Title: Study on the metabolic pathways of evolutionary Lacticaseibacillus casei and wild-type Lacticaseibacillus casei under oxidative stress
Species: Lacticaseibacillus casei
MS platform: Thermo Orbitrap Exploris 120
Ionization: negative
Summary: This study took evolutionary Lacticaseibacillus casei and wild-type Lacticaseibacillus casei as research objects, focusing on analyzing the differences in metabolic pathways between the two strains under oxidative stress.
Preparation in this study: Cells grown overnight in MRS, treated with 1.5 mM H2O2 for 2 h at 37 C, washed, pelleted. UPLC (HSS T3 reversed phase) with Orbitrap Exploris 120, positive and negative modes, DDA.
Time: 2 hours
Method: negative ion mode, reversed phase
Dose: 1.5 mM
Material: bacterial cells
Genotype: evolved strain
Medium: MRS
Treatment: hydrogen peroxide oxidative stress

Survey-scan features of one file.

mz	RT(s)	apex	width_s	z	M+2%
431.2302	214	2.6e6	2	1	-
470.2624	214	2.5e6	4	1	-
766.3751	214	2.5e6	2	2	-
400.2090	214	1.9e6	1	1	-
473.2257	214	1.2e6	3	-	-
598.2157	214	8.6e5	3	1	-
667.4028	214	8.1e5	1	1	-
275.1039	214	5.9e5	2	-	-
756.3336	214	5.9e5	2	1	-
614.3415	214	5.4e5	1	-	-
842.4282	214	4.2e5	1	-	-
574.2516	214	4.2e5	2	-	-
390.1308	215	1.0e6	3	1	-
562.2522	215	7.2e5	2	1	-
737.3485	215	6.5e5	3	1	-
336.1699	215	6.3e5	3	-	-
908.4766	215	4.3e5	1	1	-
372.2142	215	3.6e6	3	1	-
229.1560	215	1.4e6	2	-	-
74.0390	215	9.3e5	2	-	-
391.1977	215	8.3e5	2	1	-
537.2689	215	5.8e5	2	-	-
559.2165	215	5.7e5	3	-	-
435.2247	215	4.8e5	2	-	-
293.1146	215	2.0e6	2	1	-
227.0134	215	1.9e6	2	-	-
243.1352	215	1.4e6	3	1	-
684.3859	215	1.3e6	2	1	-
651.2984	215	4.6e5	3	1	-
611.2580	215	4.5e5	2	-	-
494.2987	215	4.2e5	3	-	-
751.3649	215	2.0e6	2	1	-
771.3687	215	1.2e6	3	1	-
525.3047	215	1.1e6	2	1	-
356.1828	215	1.1e6	5	1	-
480.2831	215	7.2e5	2	-	-
667.8351	215	6.4e5	2	1	-
583.2723	215	4.4e5	7	-	-
491.2153	216	3.4e6	2	1	-
645.2897	216	1.3e6	3	1	-
